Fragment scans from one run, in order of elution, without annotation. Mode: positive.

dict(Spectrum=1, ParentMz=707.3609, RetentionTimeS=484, peak_list=[
    (309.2800, 3),
    (337.2016, 3),
    (587.4132, 3),
    (605.4255, 3),
    (607.4216, 3),
    (707.3602, 100)
])

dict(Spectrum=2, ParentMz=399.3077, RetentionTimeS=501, peak_list=[
    (109.1002, 2),
    (309.2793, 100),
    (310.2826, 27),
    (311.2862, 3)
])

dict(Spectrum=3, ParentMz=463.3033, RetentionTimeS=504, peak_list=[
    (337.1659, 5),
    (377.1980, 5),
    (379.1582, 5),
    (397.1737, 5),
    (415.1784, 7),
    (416.1928, 4),
    (433.1927, 11),
    (451.2089, 4),
    (463.3039, 100)
])

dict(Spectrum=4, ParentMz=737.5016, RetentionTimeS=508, peak_list=[
    (737.4998, 100)
])

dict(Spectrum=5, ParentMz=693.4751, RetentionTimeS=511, peak_list=[
    (347.6371, 4),
    (693.4757, 100)
])

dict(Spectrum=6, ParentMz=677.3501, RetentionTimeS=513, peak_list=[
    (677.3536, 100),
    (677.4410, 23)
])

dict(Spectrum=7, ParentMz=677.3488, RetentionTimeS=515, peak_list=[
    (557.4057, 7),
    (674.4689, 4),
    (677.3491, 100)
])

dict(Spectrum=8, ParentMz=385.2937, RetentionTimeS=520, peak_list=[
    (123.1172, 1),
    (297.2797, 45),
    (298.2827, 9),
    (299.2859, 1),
    (385.2941, 100)
])

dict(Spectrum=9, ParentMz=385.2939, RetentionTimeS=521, peak_list=[
    (297.2790, 28),
    (298.2822, 6),
    (299.2861, 1),
    (385.2935, 100)
])

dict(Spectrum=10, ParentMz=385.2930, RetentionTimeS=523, peak_list=[
    (283.2625, 3),
    (297.2788, 100),
    (298.2816, 18),
    (299.2839, 2),
    (385.2927, 100)
])

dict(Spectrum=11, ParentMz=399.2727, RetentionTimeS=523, peak_list=[
    (121.1043, 6),
    (296.2944, 6),
    (309.2787, 100),
    (310.2802, 31),
    (311.2938, 11),
    (397.3772, 5)
])

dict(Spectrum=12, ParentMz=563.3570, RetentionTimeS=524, peak_list=[
    (133.0823, 8),
    (282.2800, 5),
    (427.2065, 7),
    (561.3948, 25),
    (563.3574, 100)
])

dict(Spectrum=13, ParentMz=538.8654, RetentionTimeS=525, peak_list=[
    (125.0947, 4),
    (133.0882, 3),
    (166.0890, 3),
    (215.1277, 94),
    (216.1339, 3),
    (283.2628, 100),
    (284.2639, 4),
    (287.1408, 3),
    (289.1636, 3),
    (333.1877, 4)
])

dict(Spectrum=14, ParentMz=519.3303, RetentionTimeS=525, peak_list=[
    (144.0762, 4),
    (162.9924, 5),
    (166.0877, 4),
    (177.1111, 4),
    (178.9865, 3),
    (181.0036, 4),
    (221.1357, 3),
    (265.1633, 4),
    (333.1863, 5),
    (359.2047, 4),
    (377.2177, 4),
    (516.3184, 3),
    (517.3638, 13),
    (519.3307, 100)
])

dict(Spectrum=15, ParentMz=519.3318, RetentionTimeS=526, peak_list=[
    (133.0840, 5),
    (144.0728, 5),
    (162.9893, 10),
    (177.1098, 7),
    (359.2076, 6),
    (516.8300, 7),
    (517.3716, 13),
    (519.3317, 100)
])

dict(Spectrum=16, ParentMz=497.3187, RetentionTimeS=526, peak_list=[
    (144.0753, 4),
    (177.1114, 5),
    (333.1952, 3),
    (377.2141, 4),
    (427.2015, 3),
    (494.3127, 3),
    (497.3183, 100)
])

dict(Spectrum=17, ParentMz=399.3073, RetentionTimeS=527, peak_list=[
    (296.2931, 5),
    (309.2776, 35),
    (310.2812, 19),
    (311.2956, 5),
    (312.2939, 4),
    (399.3070, 100)
])

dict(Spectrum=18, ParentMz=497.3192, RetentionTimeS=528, peak_list=[
    (133.0884, 5),
    (144.0786, 7),
    (177.1125, 6),
    (283.2566, 5),
    (333.1825, 8),
    (427.2095, 5),
    (463.2545, 5),
    (494.3056, 7),
    (494.8120, 4),
    (497.3183, 100)
])

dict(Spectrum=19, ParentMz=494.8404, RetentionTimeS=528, peak_list=[
    (144.0762, 54),
    (166.0911, 46),
    (177.1162, 70),
    (221.1432, 55),
    (417.1636, 38),
    (427.2109, 100),
    (472.3033, 41)
])

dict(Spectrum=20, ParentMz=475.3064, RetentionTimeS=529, peak_list=[
    (282.2808, 9),
    (289.1616, 5),
    (377.2195, 10),
    (463.2513, 5),
    (472.3006, 5),
    (473.3490, 12),
    (475.3069, 100)
])

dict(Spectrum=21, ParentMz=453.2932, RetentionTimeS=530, peak_list=[
    (133.0881, 6),
    (135.1172, 6),
    (453.2942, 100)
])

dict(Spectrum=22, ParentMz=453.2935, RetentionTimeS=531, peak_list=[
    (177.1104, 8),
    (453.2914, 100)
])

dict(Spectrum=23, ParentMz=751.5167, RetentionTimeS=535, peak_list=[
    (133.0835, 1),
    (751.5164, 100)
])

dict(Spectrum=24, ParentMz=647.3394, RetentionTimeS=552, peak_list=[
    (283.2644, 5),
    (527.3871, 6),
    (528.3870, 5),
    (647.3395, 100)
])

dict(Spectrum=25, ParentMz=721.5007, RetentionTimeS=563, peak_list=[
    (283.2654, 5),
    (721.5045, 100)
])

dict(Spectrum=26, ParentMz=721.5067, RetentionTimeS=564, peak_list=[
    (283.2587, 2),
    (721.5037, 100)
])

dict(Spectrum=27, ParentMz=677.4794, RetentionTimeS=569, peak_list=[
    (676.4150, 4),
    (677.4810, 100)
])

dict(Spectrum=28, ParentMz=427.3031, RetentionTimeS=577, peak_list=[
    (324.3243, 5),
    (369.3002, 5),
    (425.4085, 16),
    (427.3040, 100)
])

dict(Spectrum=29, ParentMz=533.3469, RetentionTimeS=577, peak_list=[
    (144.0778, 9),
    (177.1128, 6),
    (533.3471, 100)
])

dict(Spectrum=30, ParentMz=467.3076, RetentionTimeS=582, peak_list=[
    (133.0849, 12),
    (143.1070, 15),
    (283.2643, 13),
    (289.1615, 8),
    (467.3065, 100)
])

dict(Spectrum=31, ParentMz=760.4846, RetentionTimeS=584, peak_list=[
    (133.0856, 9),
    (144.0769, 6),
    (166.0889, 5),
    (177.1133, 8),
    (232.1277, 4),
    (313.3127, 4),
    (377.2133, 10),
    (760.4845, 100)
])

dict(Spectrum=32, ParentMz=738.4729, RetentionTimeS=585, peak_list=[
    (133.0865, 8),
    (144.0766, 5),
    (166.0893, 7),
    (177.1120, 5),
    (188.1052, 3),
    (210.1163, 5),
    (232.1279, 3),
    (333.1902, 3),
    (421.2346, 3),
    (735.5137, 4),
    (738.4727, 100)
])

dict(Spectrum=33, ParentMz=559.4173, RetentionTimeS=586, peak_list=[
    (559.4186, 100)
])

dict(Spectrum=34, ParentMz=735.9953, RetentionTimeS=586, peak_list=[
    (133.0868, 76),
    (144.0764, 56),
    (166.0885, 44),
    (177.1115, 100),
    (178.1141, 28),
    (188.1052, 60),
    (210.1183, 43),
    (232.1334, 27),
    (254.1389, 28),
    (313.3076, 30),
    (333.1881, 52),
    (377.2121, 58),
    (457.3120, 45),
    (529.3654, 28)
])

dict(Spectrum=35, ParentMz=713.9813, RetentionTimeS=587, peak_list=[
    (117.0908, 33),
    (133.0867, 86),
    (144.0758, 100),
    (146.0939, 34),
    (155.0977, 34),
    (166.0896, 70),
    (177.1125, 85),
    (188.1036, 64),
    (289.1540, 51),
    (333.1895, 35),
    (377.2114, 70),
    (413.2919, 36),
    (421.2333, 42),
    (455.3300, 35)
])

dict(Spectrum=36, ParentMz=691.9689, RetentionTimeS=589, peak_list=[
    (102.0688, 35),
    (124.0786, 26),
    (133.0857, 71),
    (144.0766, 100),
    (166.0900, 93),
    (177.1124, 72),
    (188.1029, 51),
    (210.1136, 23),
    (232.1304, 20),
    (265.1586, 21),
    (289.1606, 24),
    (333.1874, 31),
    (377.2137, 37),
    (421.2470, 19)
])

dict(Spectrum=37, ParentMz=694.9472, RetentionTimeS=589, peak_list=[
    (133.0861, 7),
    (134.0895, 2),
    (144.0774, 8),
    (166.0914, 2),
    (177.1133, 5),
    (188.1027, 4),
    (221.1364, 2),
    (232.1284, 2),
    (333.1868, 3),
    (334.1965, 2),
    (377.2119, 3),
    (691.4962, 9),
    (692.4954, 7),
    (694.9478, 100)
])

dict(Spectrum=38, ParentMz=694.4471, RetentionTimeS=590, peak_list=[
    (133.0855, 4),
    (144.0764, 6),
    (166.0892, 2),
    (177.1119, 4),
    (210.1182, 4),
    (333.1912, 3),
    (377.2097, 4),
    (691.4939, 18),
    (692.4952, 9),
    (692.9329, 2),
    (694.4464, 100)
])

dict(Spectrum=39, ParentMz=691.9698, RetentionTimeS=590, peak_list=[
    (133.0855, 85),
    (144.0764, 100),
    (166.0918, 67),
    (177.1135, 53),
    (210.1186, 56),
    (221.1398, 49),
    (333.1889, 46),
    (375.2057, 44),
    (377.2108, 29)
])

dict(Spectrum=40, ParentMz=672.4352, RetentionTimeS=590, peak_list=[
    (133.0862, 6),
    (144.0775, 6),
    (166.0903, 5),
    (177.1115, 5),
    (188.1028, 2),
    (221.1348, 2),
    (289.1620, 1),
    (311.3022, 1),
    (333.1905, 2),
    (377.2113, 3),
    (421.2409, 1),
    (471.3286, 2),
    (669.9232, 2),
    (672.4326, 100)
])

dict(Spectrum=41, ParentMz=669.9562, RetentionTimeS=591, peak_list=[
    (133.0867, 100),
    (144.0778, 55),
    (166.0898, 61),
    (177.1121, 68),
    (188.1000, 16),
    (221.1351, 17),
    (225.2571, 20),
    (289.1642, 19),
    (313.3179, 19),
    (333.1888, 29),
    (377.2148, 46),
    (378.2080, 18),
    (421.2366, 18),
    (463.2610, 20)
])

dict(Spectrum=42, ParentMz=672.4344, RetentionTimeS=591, peak_list=[
    (133.0857, 4),
    (144.0796, 3),
    (166.0886, 3),
    (177.1105, 5),
    (188.1004, 2),
    (311.2945, 2),
    (333.1928, 3),
    (377.2124, 3),
    (421.2419, 2),
    (457.3039, 2),
    (471.3224, 2),
    (657.3636, 2),
    (670.4767, 2),
    (672.4323, 100)
])

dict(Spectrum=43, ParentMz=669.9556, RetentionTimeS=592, peak_list=[
    (133.0855, 100),
    (144.0771, 70),
    (166.0908, 36),
    (177.1113, 54),
    (188.1045, 35),
    (199.0918, 25),
    (210.1162, 34),
    (221.1413, 25),
    (243.1200, 35),
    (289.1676, 24),
    (333.1934, 50),
    (375.2084, 25),
    (377.2132, 42),
    (421.2375, 40)
])

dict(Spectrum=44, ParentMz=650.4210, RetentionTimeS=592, peak_list=[
    (133.0856, 2),
    (144.0768, 4),
    (166.0894, 3),
    (177.1118, 3),
    (232.1283, 1),
    (333.1886, 4),
    (334.1962, 1),
    (375.2055, 1),
    (377.2169, 2),
    (529.3987, 1),
    (647.4697, 17),
    (647.9191, 2),
    (648.4731, 15),
    (650.4193, 100)
])

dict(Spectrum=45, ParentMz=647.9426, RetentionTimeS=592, peak_list=[
    (117.0889, 15),
    (133.0866, 55),
    (144.0763, 77),
    (146.0954, 17),
    (166.0916, 74),
    (177.1117, 100),
    (188.1021, 23),
    (221.1395, 24),
    (289.1591, 19),
    (333.1878, 36),
    (377.2153, 23),
    (441.3179, 18),
    (471.3293, 27),
    (613.3297, 21)
])

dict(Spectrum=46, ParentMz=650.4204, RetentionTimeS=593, peak_list=[
    (133.0857, 4),
    (144.0782, 4),
    (166.0896, 5),
    (177.1146, 4),
    (188.1030, 3),
    (210.1149, 2),
    (377.2133, 2),
    (421.2432, 2),
    (442.3212, 2),
    (523.2667, 2),
    (647.4661, 19),
    (647.9201, 2),
    (648.4707, 18),
    (650.4203, 100)
])

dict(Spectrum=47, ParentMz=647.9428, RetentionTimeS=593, peak_list=[
    (131.0702, 25),
    (133.0867, 70),
    (144.0769, 100),
    (166.0895, 55),
    (177.1129, 79),
    (188.1037, 47),
    (210.1145, 25),
    (221.1362, 28),
    (265.1636, 24),
    (333.1884, 73),
    (375.1856, 36),
    (377.2122, 71),
    (419.2299, 36),
    (529.3789, 23)
])

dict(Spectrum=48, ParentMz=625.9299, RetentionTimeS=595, peak_list=[
    (124.0845, 19),
    (133.0857, 100),
    (144.0764, 78),
    (166.0916, 47),
    (177.1130, 92),
    (188.1034, 40),
    (210.1112, 28),
    (221.1394, 27),
    (289.1618, 20),
    (333.1863, 34),
    (375.1967, 27),
    (377.2183, 43),
    (507.2657, 22),
    (569.3215, 23)
])

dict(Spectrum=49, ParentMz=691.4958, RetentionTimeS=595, peak_list=[
    (133.0854, 2),
    (691.4962, 100)
])

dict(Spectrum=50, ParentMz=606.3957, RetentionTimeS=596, peak_list=[
    (133.0865, 3),
    (144.0774, 6),
    (166.0867, 3),
    (177.1134, 4),
    (188.1018, 1),
    (221.1409, 2),
    (333.1912, 4),
    (377.2190, 3),
    (421.2395, 1),
    (551.3145, 1),
    (567.3004, 2),
    (603.4426, 49),
    (604.4465, 39),
    (606.3951, 100)
])

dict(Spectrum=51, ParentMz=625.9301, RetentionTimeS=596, peak_list=[
    (133.0860, 63),
    (144.0757, 68),
    (177.1132, 72),
    (188.1035, 30),
    (283.2664, 100),
    (284.2714, 31),
    (333.1900, 43),
    (613.3377, 31)
])

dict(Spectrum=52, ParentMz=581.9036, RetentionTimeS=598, peak_list=[
    (133.0868, 76),
    (144.0776, 58),
    (166.0910, 24),
    (177.1122, 100),
    (188.1043, 41),
    (210.1134, 25),
    (283.2652, 57),
    (284.2631, 24),
    (289.1631, 35),
    (333.1922, 26),
    (377.2144, 35),
    (419.2292, 27),
    (421.2412, 24),
    (525.2845, 25)
])

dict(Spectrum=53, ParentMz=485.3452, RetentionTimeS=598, peak_list=[
    (157.1217, 4),
    (283.2624, 5),
    (485.3443, 100)
])

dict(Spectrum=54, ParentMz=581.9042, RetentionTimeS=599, peak_list=[
    (133.0852, 64),
    (144.0776, 72),
    (166.0870, 75),
    (177.1139, 100),
    (188.1020, 20),
    (283.2643, 45),
    (284.2680, 19),
    (289.1678, 27),
    (333.1897, 22),
    (334.1947, 21),
    (368.3492, 19),
    (377.2119, 19),
    (378.2085, 18),
    (569.3145, 18)
])

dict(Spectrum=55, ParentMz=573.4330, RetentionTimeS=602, peak_list=[
    (311.2919, 3),
    (540.3578, 8),
    (540.8605, 9),
    (573.4343, 100)
])

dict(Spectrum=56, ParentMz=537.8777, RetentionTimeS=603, peak_list=[
    (133.0865, 100),
    (144.0779, 44),
    (166.0912, 49),
    (177.1116, 57),
    (178.1173, 28),
    (221.1365, 48),
    (283.2590, 32),
    (289.1601, 26),
    (333.1901, 27),
    (353.2208, 32),
    (377.2107, 55),
    (421.2393, 40),
    (525.2893, 32),
    (526.2963, 30)
])

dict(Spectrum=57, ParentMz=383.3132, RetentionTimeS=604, peak_list=[
    (338.3740, 5),
    (350.3805, 4),
    (368.3887, 11),
    (383.3133, 100)
])

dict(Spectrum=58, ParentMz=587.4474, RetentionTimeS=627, peak_list=[
    (587.4468, 100)
])

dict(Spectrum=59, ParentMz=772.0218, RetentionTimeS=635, peak_list=[
    (133.0883, 100),
    (144.0760, 50),
    (177.1099, 98)
])

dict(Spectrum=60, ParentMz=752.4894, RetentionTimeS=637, peak_list=[
    (144.0792, 4),
    (166.0859, 7),
    (177.1139, 3),
    (188.1025, 3),
    (333.1862, 3),
    (377.2158, 4),
    (378.2155, 4),
    (752.4884, 100)
])

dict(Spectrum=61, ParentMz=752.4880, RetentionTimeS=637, peak_list=[
    (133.0856, 5),
    (144.0754, 5),
    (166.0926, 3),
    (177.1151, 5),
    (333.1849, 3),
    (745.4148, 3),
    (750.5193, 4),
    (752.4876, 100)
])

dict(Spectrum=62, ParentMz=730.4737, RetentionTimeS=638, peak_list=[
    (133.0886, 6),
    (144.0782, 9),
    (166.0919, 8),
    (177.1118, 5),
    (221.1295, 3),
    (333.1900, 4),
    (377.2142, 3),
    (730.4747, 100)
])

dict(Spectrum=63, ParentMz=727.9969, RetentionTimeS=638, peak_list=[
    (133.0862, 88),
    (144.0759, 62),
    (166.0905, 49),
    (177.1122, 100),
    (188.1031, 50),
    (221.1374, 31),
    (333.1914, 30),
    (358.7784, 26),
    (421.2355, 34)
])

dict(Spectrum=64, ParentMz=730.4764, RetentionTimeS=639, peak_list=[
    (133.0868, 3),
    (144.0763, 4),
    (166.0905, 3),
    (177.1133, 3),
    (188.1048, 2),
    (210.1134, 2),
    (221.1439, 2),
    (377.2174, 3),
    (421.2402, 3),
    (728.4871, 3),
    (730.4737, 100)
])

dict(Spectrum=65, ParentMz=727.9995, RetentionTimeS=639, peak_list=[
    (133.0863, 97),
    (144.0775, 48),
    (166.0916, 91),
    (177.1109, 100),
    (178.1150, 27),
    (188.1027, 42),
    (210.1165, 37),
    (221.1390, 56),
    (333.1835, 48),
    (377.2097, 60),
    (421.2328, 33),
    (551.3087, 27),
    (657.3860, 29)
])

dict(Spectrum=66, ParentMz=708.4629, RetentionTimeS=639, peak_list=[
    (144.0760, 5),
    (166.0930, 4),
    (221.1326, 5),
    (377.2125, 4),
    (378.2251, 3),
    (708.4616, 100)
])

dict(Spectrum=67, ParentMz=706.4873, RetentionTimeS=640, peak_list=[
    (133.0872, 74),
    (144.0774, 100),
    (161.1142, 26),
    (166.0900, 78),
    (177.1116, 69),
    (188.1052, 46),
    (210.1155, 47),
    (221.1386, 21),
    (232.1307, 23),
    (333.1901, 48),
    (334.1929, 27),
    (377.2143, 23),
    (421.2436, 38),
    (657.3709, 24)
])

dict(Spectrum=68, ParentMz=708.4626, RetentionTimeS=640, peak_list=[
    (133.0857, 3),
    (134.0926, 1),
    (144.0780, 4),
    (166.0898, 3),
    (177.1136, 5),
    (188.1022, 3),
    (210.1132, 1),
    (221.1401, 1),
    (333.1870, 3),
    (377.2183, 1),
    (421.2404, 1),
    (507.2734, 1),
    (701.3555, 1),
    (708.4637, 100)
])

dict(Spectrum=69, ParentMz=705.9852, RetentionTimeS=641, peak_list=[
    (133.0866, 100),
    (134.0901, 19),
    (144.0779, 60),
    (155.1756, 18),
    (166.0911, 81),
    (177.1137, 80),
    (188.1041, 29),
    (210.1191, 17),
    (232.1298, 31),
    (254.1417, 28),
    (333.1874, 24),
    (377.2143, 51),
    (419.2150, 32),
    (701.3876, 24)
])

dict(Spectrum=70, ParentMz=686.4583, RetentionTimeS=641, peak_list=[
    (133.0872, 6),
    (144.0774, 10),
    (166.0902, 4),
    (177.1127, 4),
    (188.1036, 2),
    (221.1373, 4),
    (333.1880, 5),
    (686.4490, 100)
])

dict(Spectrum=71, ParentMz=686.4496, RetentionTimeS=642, peak_list=[
    (133.0871, 3),
    (144.0767, 5),
    (166.0891, 2),
    (177.1096, 4),
    (188.1042, 2),
    (221.1401, 3),
    (232.1275, 1),
    (265.1627, 1),
    (333.1899, 3),
    (334.1842, 1),
    (377.2095, 3),
    (421.2406, 2),
    (657.3611, 1),
    (686.4504, 100)
])

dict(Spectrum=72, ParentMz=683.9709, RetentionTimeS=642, peak_list=[
    (133.0870, 93),
    (144.0775, 71),
    (155.0995, 22),
    (166.0886, 67),
    (177.1127, 100),
    (188.1026, 24),
    (210.1135, 23),
    (221.1389, 36),
    (232.1311, 22),
    (333.1914, 37),
    (377.2143, 38),
    (419.2267, 20),
    (421.2445, 19),
    (683.9716, 20)
])

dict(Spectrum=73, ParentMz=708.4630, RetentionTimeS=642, peak_list=[
    (133.0864, 4),
    (144.0783, 5),
    (177.1113, 5),
    (708.4606, 100)
])

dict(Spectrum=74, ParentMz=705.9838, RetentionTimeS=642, peak_list=[
    (133.0840, 63),
    (144.0755, 97),
    (166.0898, 45),
    (177.1148, 100),
    (377.2133, 47),
    (465.2787, 40)
])

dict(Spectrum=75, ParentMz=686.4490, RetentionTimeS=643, peak_list=[
    (133.0856, 4),
    (144.0767, 4),
    (166.0907, 2),
    (177.1135, 5),
    (188.1058, 2),
    (333.1879, 2),
    (377.2124, 2),
    (421.2454, 4),
    (463.2523, 2),
    (686.4498, 100)
])

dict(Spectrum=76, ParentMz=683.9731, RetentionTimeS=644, peak_list=[
    (133.0870, 59),
    (144.0798, 55),
    (166.0892, 100),
    (177.1138, 49),
    (178.1143, 41),
    (188.1093, 30),
    (210.1123, 26),
    (221.1407, 30),
    (419.2274, 26)
])

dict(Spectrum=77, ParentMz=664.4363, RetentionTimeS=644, peak_list=[
    (133.0857, 5),
    (144.0759, 6),
    (166.0915, 5),
    (177.1140, 3),
    (210.1168, 2),
    (221.1396, 2),
    (333.1904, 3),
    (377.2173, 2),
    (421.2343, 2),
    (463.2578, 2),
    (485.3534, 2),
    (614.3345, 2),
    (658.3701, 2),
    (664.4366, 100)
])

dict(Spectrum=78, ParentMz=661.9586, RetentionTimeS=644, peak_list=[
    (117.0906, 26),
    (133.0866, 100),
    (144.0770, 57),
    (166.0885, 78),
    (177.1127, 67),
    (188.1024, 74),
    (221.1393, 29),
    (289.1588, 19),
    (333.1860, 32),
    (341.3340, 23),
    (377.2141, 40),
    (419.2255, 20),
    (421.2342, 24),
    (513.3907, 19)
])

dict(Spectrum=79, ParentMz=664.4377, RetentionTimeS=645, peak_list=[
    (131.0725, 1),
    (133.0851, 3),
    (144.0774, 4),
    (166.0914, 3),
    (177.1131, 3),
    (188.1015, 1),
    (210.1154, 1),
    (221.1364, 3),
    (333.1879, 1),
    (377.2193, 2),
    (421.2391, 2),
    (499.3598, 1),
    (569.3186, 1),
    (664.4368, 100)
])

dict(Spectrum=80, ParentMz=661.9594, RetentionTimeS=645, peak_list=[
    (133.0853, 100),
    (144.0762, 91),
    (146.0930, 32),
    (166.0928, 73),
    (177.1126, 69),
    (188.1027, 25),
    (289.1586, 29),
    (333.1897, 30),
    (377.2144, 35),
    (385.2615, 23),
    (421.2392, 44),
    (525.2785, 24),
    (657.3714, 38),
    (659.4699, 35)
])

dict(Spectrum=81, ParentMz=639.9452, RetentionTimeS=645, peak_list=[
    (133.0884, 100),
    (144.0760, 39),
    (146.0937, 17),
    (166.0885, 42),
    (177.1110, 59),
    (210.1146, 14),
    (331.1818, 18),
    (333.1860, 34),
    (377.2094, 38),
    (419.2227, 14),
    (421.2464, 28),
    (471.3277, 14),
    (515.3554, 15),
    (613.3364, 25)
])

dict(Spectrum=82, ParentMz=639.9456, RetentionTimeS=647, peak_list=[
    (133.0866, 77),
    (144.0778, 91),
    (166.0900, 100),
    (175.0997, 26),
    (177.1123, 86),
    (188.1031, 44),
    (221.1398, 29),
    (333.1898, 30),
    (375.1953, 26),
    (377.2166, 40),
    (378.2239, 29),
    (421.2396, 79),
    (499.3617, 28),
    (613.3365, 28)
])

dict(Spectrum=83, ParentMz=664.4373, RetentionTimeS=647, peak_list=[
    (133.0846, 5),
    (144.0783, 6),
    (166.0905, 7),
    (188.1033, 8),
    (620.4019, 4),
    (664.4377, 100)
])

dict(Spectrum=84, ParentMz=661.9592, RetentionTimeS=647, peak_list=[
    (133.0881, 68),
    (144.0771, 72),
    (166.0909, 100),
    (177.1131, 100),
    (421.2396, 46),
    (659.4656, 88)
])

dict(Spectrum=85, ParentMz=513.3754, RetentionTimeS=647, peak_list=[
    (157.1196, 9),
    (158.1214, 5),
    (283.2659, 5),
    (311.2926, 15),
    (513.3746, 100)
])

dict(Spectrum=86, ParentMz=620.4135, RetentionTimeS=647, peak_list=[
    (133.0857, 4),
    (144.0765, 4),
    (166.0915, 4),
    (177.1122, 3),
    (188.1044, 2),
    (210.1143, 2),
    (221.1354, 1),
    (232.1267, 1),
    (333.1877, 2),
    (377.2181, 3),
    (421.2374, 2),
    (471.3241, 2),
    (613.3431, 2),
    (620.4098, 100)
])

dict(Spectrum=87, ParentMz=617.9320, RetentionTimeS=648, peak_list=[
    (117.0919, 25),
    (124.0793, 22),
    (133.0862, 100),
    (144.0766, 71),
    (166.0908, 50),
    (177.1131, 68),
    (188.1016, 37),
    (210.1160, 40),
    (221.1396, 55),
    (333.1888, 22),
    (377.2141, 26),
    (421.2408, 27),
    (613.3375, 29),
    (615.4435, 41)
])

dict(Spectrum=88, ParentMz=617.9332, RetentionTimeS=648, peak_list=[
    (133.0853, 100),
    (134.0881, 17),
    (144.0768, 48),
    (166.0892, 40),
    (177.1124, 68),
    (188.1029, 45),
    (210.1152, 17),
    (221.1400, 37),
    (232.1251, 15),
    (333.1873, 26),
    (377.2155, 43),
    (421.2363, 28),
    (569.3129, 15),
    (615.4471, 38)
])

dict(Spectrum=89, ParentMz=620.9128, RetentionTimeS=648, peak_list=[
    (133.0854, 2),
    (144.0768, 4),
    (166.0876, 3),
    (177.1138, 3),
    (188.1013, 2),
    (221.1389, 2),
    (333.1883, 3),
    (377.2141, 3),
    (378.2227, 1),
    (421.2443, 3),
    (463.2508, 2),
    (569.3141, 2),
    (570.3065, 2),
    (620.9124, 100)
])

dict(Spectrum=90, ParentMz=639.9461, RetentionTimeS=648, peak_list=[
    (102.0651, 35),
    (133.0870, 76),
    (134.0903, 30),
    (144.0752, 100),
    (166.0907, 65),
    (177.1133, 67),
    (188.1049, 56),
    (210.1207, 27),
    (232.1285, 28),
    (333.1842, 29),
    (375.1963, 27),
    (378.2115, 32)
])

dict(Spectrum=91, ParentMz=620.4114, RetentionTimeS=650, peak_list=[
    (133.0856, 4),
    (144.0781, 5),
    (166.0907, 2),
    (177.1133, 4),
    (188.1035, 2),
    (221.1367, 3),
    (333.1889, 3),
    (377.2177, 2),
    (378.2226, 2),
    (421.2441, 3),
    (463.2489, 2),
    (569.3220, 3),
    (613.3491, 2),
    (620.4106, 100)
])

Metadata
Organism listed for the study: Homo sapiens
Mass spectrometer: maXis
Preparation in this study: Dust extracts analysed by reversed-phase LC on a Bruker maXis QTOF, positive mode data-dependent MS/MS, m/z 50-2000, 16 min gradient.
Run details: health: asthma; material: child mattress dust
Data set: Mattress Dust
Tags: asthma
MassIVE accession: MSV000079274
